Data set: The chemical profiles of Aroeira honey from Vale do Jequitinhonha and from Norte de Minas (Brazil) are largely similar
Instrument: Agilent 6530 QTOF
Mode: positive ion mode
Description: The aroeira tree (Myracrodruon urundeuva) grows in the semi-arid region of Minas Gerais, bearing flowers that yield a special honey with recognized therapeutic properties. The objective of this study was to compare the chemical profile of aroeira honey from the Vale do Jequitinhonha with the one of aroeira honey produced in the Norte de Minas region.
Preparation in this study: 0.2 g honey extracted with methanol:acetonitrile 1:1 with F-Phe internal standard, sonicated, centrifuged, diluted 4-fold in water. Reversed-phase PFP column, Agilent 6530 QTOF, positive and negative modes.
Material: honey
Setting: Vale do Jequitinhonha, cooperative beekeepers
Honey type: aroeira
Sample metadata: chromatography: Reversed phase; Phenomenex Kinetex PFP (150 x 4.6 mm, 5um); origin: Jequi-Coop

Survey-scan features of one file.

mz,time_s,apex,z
145.049,725,1.1e3,-
103.076,725,1.1e3,-
175.118,725,9.9e2,-
131.930,726,2.9e3,-
244.093,726,1.6e3,-
171.102,726,2.8e3,-
185.043,726,2.5e3,-
325.108,726,2.1e3,-
140.961,726,1.5e3,-
227.127,726,1.4e3,-
239.092,726,1.2e3,-
104.072,726,1.2e3,-
221.079,726,1.1e3,-
232.137,726,1.0e3,-
269.061,727,1.6e3,-
151.036,727,3.5e3,-
205.085,727,2.3e3,-
371.167,727,1.4e3,-
168.983,727,1.2e3,-
233.078,727,1.1e3,-
431.192,728,1.3e3,-
453.784,728,1.7e3,-
115.960,728,1.7e3,-
113.963,729,2.3e3,-
158.998,729,1.6e3,-
